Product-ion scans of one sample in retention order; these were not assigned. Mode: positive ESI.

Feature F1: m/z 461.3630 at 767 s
strong (>30%): 99.098 141.112 155.129 289.150 303.173 307.191 321.278
medium (5-30%): 149.075
weak (<5%): 167.113 302.072

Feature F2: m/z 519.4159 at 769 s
strong (>30%): 501.355
medium (5-30%): 163.085 210.179 253.218 295.227 309.222 315.146 333.185 340.746 347.153 371.329 387.027 410.270 415.019 416.100 431.406 435.262 437.250 444.946 449.177 456.329 457.382 459.035 460.047 461.246 463.359 473.366 475.170 476.129 477.270 479.105 483.441 487.327 502.403 510.567 513.800

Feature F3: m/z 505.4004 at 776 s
strong (>30%): 487.439 496.926
medium (5-30%): 123.133 173.092 237.194 253.313 283.188 306.227 313.383 333.137 337.197 346.694 355.197 365.368 377.204 387.268 406.420 431.308 445.143 447.511 459.514 461.504 463.248 469.674 477.471 479.162 488.348 489.134
weak (<5%): 299.354 300.296 327.407 371.348 375.057 392.481 405.206 434.343

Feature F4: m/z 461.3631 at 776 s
strong (>30%): 85.117 99.114 141.114 155.121 289.059 303.108 307.164 321.195
medium (5-30%): 113.131 149.028
weak (<5%): 167.122 289.769 405.282 443.275

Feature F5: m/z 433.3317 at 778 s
strong (>30%): 85.079 127.078 141.135 275.063 289.082
medium (5-30%): 99.096 148.995 293.243 307.180
weak (<5%): 415.277 416.192

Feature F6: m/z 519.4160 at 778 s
strong (>30%): 501.340 519.416
medium (5-30%): 403.329 415.220 419.001 459.122 461.091 474.795 502.292 510.733
weak (<5%): 123.063 179.098 255.101 281.167 327.320 335.271 385.221 387.073 389.369 429.365 431.352 433.410 434.020 435.069 437.147 445.261 456.401 457.479 460.178 461.903 463.148 473.558 483.182 484.353 487.403 489.906

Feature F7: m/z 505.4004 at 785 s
strong (>30%): 487.479 488.389 496.883
medium (5-30%): 222.030 267.019 270.994 287.225 370.769 375.172 377.211 393.296 405.432 408.337 419.319 421.216 423.698 445.102 447.134 459.415 461.159 469.507 473.359 489.375 492.250
weak (<5%): 137.167 227.113 253.154 274.231 309.386 333.169 346.341 364.191 386.394 431.167 441.842 474.070

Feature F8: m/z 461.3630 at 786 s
strong (>30%): 85.115 99.130 141.114 155.145 289.087 303.139 307.217 321.172
medium (5-30%): 83.098 113.139 149.116
weak (<5%): 167.075

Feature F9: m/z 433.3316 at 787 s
strong (>30%): 85.090 127.105 141.112 275.139 289.088
medium (5-30%): 99.071 148.997 293.124 307.148
weak (<5%): 287.730 415.252 416.191

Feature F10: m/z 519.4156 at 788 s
strong (>30%): 461.328 501.310 504.248
medium (5-30%): 163.085 209.255 281.077 284.163 297.064 327.279 331.188 349.205 357.064 361.083 384.464 387.214 413.164 415.072 419.435 431.322 434.848 437.133 445.274 458.693 459.339 463.283 473.315 475.276 476.462 477.250 478.440 483.339 502.329 505.215 507.747 510.846 514.140

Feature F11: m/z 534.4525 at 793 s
strong (>30%): 516.432 517.347 534.457
medium (5-30%): 347.262 348.219 449.132 452.411 461.325 474.189 475.272 476.716 491.351 499.214 525.528
weak (<5%): 121.110 186.021 211.098 253.188 256.270 293.287 311.325 312.367 324.880 336.311 345.351 359.199 371.218 402.493 405.021 415.250 420.241 446.242 447.405 459.283 489.451 528.211

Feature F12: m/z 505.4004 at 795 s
strong (>30%): 447.547 487.479 496.845 497.454
medium (5-30%): 111.118 137.160 165.088 181.143 209.240 211.197 236.275 253.261 257.213 291.258 300.013 303.270 329.121 331.239 335.205 337.222 343.316 352.187 390.745 397.364 413.285 420.369 421.074 423.132 440.296 445.353 446.510 456.392 459.119 478.156 485.574 488.363

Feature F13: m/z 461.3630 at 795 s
strong (>30%): 85.107 99.085 141.121 155.125 289.072 303.128 307.169
medium (5-30%): 83.071 113.069 149.034 321.166

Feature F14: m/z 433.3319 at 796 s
strong (>30%): 85.121 127.083 141.118 275.088 289.093
medium (5-30%): 99.092 149.021 293.223 307.193
weak (<5%): 415.405 416.332

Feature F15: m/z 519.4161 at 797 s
strong (>30%): 459.248 461.295 501.335 502.312
medium (5-30%): 253.294 265.131 292.032 307.249 311.234 317.329 333.330 345.328 361.141 379.340 384.338 387.201 398.970 414.288 415.184 417.162 427.316 434.448 435.328 437.055 445.046 448.795 460.211 463.445 477.281 483.707 484.354 491.832 503.870 507.752 510.712 513.816

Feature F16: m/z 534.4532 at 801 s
strong (>30%): 452.465 516.368 517.316
medium (5-30%): 123.127 186.214 253.275 254.303 278.846 331.194 347.327 348.318 353.208 361.252 400.796 432.349 447.311 448.889 450.225 453.159 460.123 461.381 463.321 471.311 474.286 475.340 476.355 477.193 479.472 490.276 492.535 498.421 499.467 504.445 517.916 525.361 528.652

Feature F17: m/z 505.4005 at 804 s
strong (>30%): 445.305 487.495 488.343 497.054
medium (5-30%): 213.194 228.898 232.189 281.127 300.187 330.145 369.201 372.210 385.296 391.042 403.366 409.749 442.360 446.440 449.265 469.336 489.159
weak (<5%): 169.025 173.090 223.256 289.106 298.063 303.112 305.183 335.348 355.070 357.198 365.258 377.065 393.483 461.050 463.073

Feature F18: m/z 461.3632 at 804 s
strong (>30%): 85.119 99.091 141.114 155.172 289.125 303.123 307.146
medium (5-30%): 83.111 113.130 149.002 321.238
weak (<5%): 97.134 167.057 443.471

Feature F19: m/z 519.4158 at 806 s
strong (>30%): 501.313
medium (5-30%): 253.103 261.199 311.216 327.240 361.432 387.315 403.291 415.193 417.381 431.703 433.930 435.080 445.322 447.341 448.457 459.118 459.857 461.266 462.206 463.320 469.406 475.469 484.528 502.202 510.982 513.865
weak (<5%): 241.163 297.170 329.357 388.214 415.975 456.240 487.594 491.600 510.196

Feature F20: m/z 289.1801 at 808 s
strong (>30%): 271.159
medium (5-30%): 132.986 137.149 161.049 193.247 201.156 227.159 229.219 231.162 243.259 247.247 257.314 272.157
weak (<5%): 105.066 113.112 121.146 124.096 135.138 149.197 172.205 189.177 203.256 205.229 215.216 220.240 245.235 253.220

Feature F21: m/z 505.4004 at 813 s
strong (>30%): 487.533 488.432
medium (5-30%): 171.198 210.192 265.258 295.164 301.225 307.017 314.205 329.188 331.273 333.165 337.276 347.007 361.298 367.294 375.010 381.215 389.221 408.098 420.962 430.330 444.349 445.328 446.042 448.342 449.171 462.416 469.200 483.287 497.005
weak (<5%): 291.014 372.969 391.202 431.421 461.447

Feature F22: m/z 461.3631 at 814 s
strong (>30%): 85.058 99.074 141.127 155.136 289.081 303.115 307.170
medium (5-30%): 83.089 149.003 321.180
weak (<5%): 97.124 167.042 443.329

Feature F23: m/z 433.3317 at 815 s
strong (>30%): 127.101 141.105 275.118 289.169
medium (5-30%): 99.129 149.017 293.177 307.176
weak (<5%): 166.996 415.415 416.264

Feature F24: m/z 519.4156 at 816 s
strong (>30%): 501.465 519.415
medium (5-30%): 459.257 461.199 463.316 502.272 510.888
weak (<5%): 121.080 123.054 179.162 215.138 239.126 265.329 306.770 313.318 321.247 335.388 349.187 371.272 385.304 387.290 389.197 399.228 421.434 431.349 433.689 437.330 453.319 460.228 475.186 476.374 477.431 483.554 484.232 487.033 491.164

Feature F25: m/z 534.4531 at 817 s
strong (>30%): 209.169 253.300 516.499 517.391
medium (5-30%): 111.152 121.137 123.123 125.159 135.079 186.173 191.124 293.224 306.216 335.357 346.233 347.297 348.289 434.379 447.426 449.195 452.387 459.426 460.275 461.486 474.212 475.189 476.278 477.257 489.960 498.407 499.395 506.706 515.535 525.186 525.978 528.491

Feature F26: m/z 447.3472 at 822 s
strong (>30%): 85.086 141.097 142.138 289.211 290.128 308.147
medium (5-30%): 86.102 99.073 148.997 307.202
weak (<5%): 83.105 150.057

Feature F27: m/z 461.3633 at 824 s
strong (>30%): 85.089 99.093 141.090 155.144 289.067 303.059 307.121
medium (5-30%): 83.096 148.996 321.173
weak (<5%): 167.081 401.356

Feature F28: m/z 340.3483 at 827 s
strong (>30%): 304.350 305.331 322.381 323.351
medium (5-30%): 241.245
weak (<5%): 97.104 109.113 110.086 136.175 142.165 164.137 171.201 185.236 199.208 227.255 240.248 256.279 269.336 270.340 284.318

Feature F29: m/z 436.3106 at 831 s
strong (>30%): 376.290 436.311
medium (5-30%): 394.300
weak (<5%): 98.975

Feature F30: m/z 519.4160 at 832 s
strong (>30%): 361.330
medium (5-30%): 360.369 434.188 459.133 461.164 501.365 502.220
weak (<5%): 255.164 319.217 386.670 445.436 460.397 463.340 474.795 483.426 484.260 510.879 513.572

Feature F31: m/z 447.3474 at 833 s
strong (>30%): 85.110 141.100 142.140 289.193 290.135
medium (5-30%): 100.139 149.013 288.306 307.171 308.249
weak (<5%): 150.074 290.738

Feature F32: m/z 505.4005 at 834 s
strong (>30%): 449.309 487.445 488.485 497.210
medium (5-30%): 152.167 270.721 286.949 289.325 303.206 329.211 343.221 375.350 378.210 391.335 394.144 407.207 417.355 421.194 433.921 445.319 447.212 450.253 458.409 459.295 460.693 463.294 486.441 491.299
weak (<5%): 155.058 250.238 312.251 365.183 389.414 435.437 446.284 470.301

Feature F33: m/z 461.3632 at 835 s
strong (>30%): 85.078 99.094 141.102 155.105 289.078 303.109 307.176 321.183
medium (5-30%): 113.079 149.004
weak (<5%): 97.090 167.086 443.195

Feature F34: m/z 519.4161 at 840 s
strong (>30%): 463.347 501.501
medium (5-30%): 313.176 361.374 371.341 379.258 405.033 431.304 434.944 437.040 445.140 457.415 459.181 460.005 461.287 474.388 477.236 483.334 500.804 502.396 510.831
weak (<5%): 291.186 323.162 330.942 369.010 387.352 392.388 419.196 434.199 443.250 464.159 475.083 484.189 485.185 487.343 503.264

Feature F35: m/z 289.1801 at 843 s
strong (>30%): 271.268
medium (5-30%): 106.092 123.150 137.051 177.209 191.245 205.081 219.134 227.228 229.191 230.216 231.194 235.262 243.160 245.156 247.224 253.225 257.261 272.230 273.204
weak (<5%): 139.024 169.084 175.181 185.219 193.068 201.141 203.213 207.095 211.012 214.184 217.073 221.141 233.169 248.310 258.764 260.251

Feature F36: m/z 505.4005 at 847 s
strong (>30%): 487.420 488.301 496.911 497.521
medium (5-30%): 123.123 135.080 185.073 225.065 227.073 251.072 258.320 286.220 291.178 295.742 299.184 317.112 329.099 336.356 345.282 346.254 347.278 349.349 357.126 361.167 363.354 370.975 373.246 375.329 414.144 417.260 429.208 445.206 447.370 460.753 463.296 470.422

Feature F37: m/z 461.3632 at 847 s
strong (>30%): 85.105 99.092 141.114 155.096 289.085 303.085 307.168
medium (5-30%): 83.071 149.021 321.208
weak (<5%): 167.096 461.362

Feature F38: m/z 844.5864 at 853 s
strong (>30%): 788.485
medium (5-30%): 370.253 582.197 614.403 626.284 756.619 759.341 760.375 783.980 784.768 786.386 787.509 809.792 826.547 835.060
weak (<5%): 299.193 402.266 444.019 486.337 494.704 509.921 527.237 566.116 568.259 583.378 585.273 598.749 620.264 726.433 732.490 755.737 782.262 800.198 806.263 814.807 824.275

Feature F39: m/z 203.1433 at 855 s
strong (>30%): 133.126 143.183 161.201 175.154
medium (5-30%): 123.089 147.113 159.166 162.195 188.197
weak (<5%): 93.032 124.991 144.130 189.109

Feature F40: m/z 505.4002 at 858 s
strong (>30%): 407.400 487.438 488.483 496.881
medium (5-30%): 163.048 220.202 244.813 251.235 253.187 269.213 283.355 287.957 305.281 310.183 313.164 332.297 333.253 337.188 341.196 343.363 346.156 354.991 366.422 375.309 385.327 394.887 408.298 417.242 422.265 447.098 461.205 463.372 466.247 469.537 476.663 497.519

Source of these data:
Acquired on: LTQ Velos ETD
Preparation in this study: Modified Folch (MPLEx) extraction of 200 µL CSF; lipids reconstituted in methanol, CSH C18 UPLC, Velos-ETD Orbitrap, positive mode, HCD and CID fragmentation.
Run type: pooled QC
Method: lipidomics LC-MS/MS positive mode
Title: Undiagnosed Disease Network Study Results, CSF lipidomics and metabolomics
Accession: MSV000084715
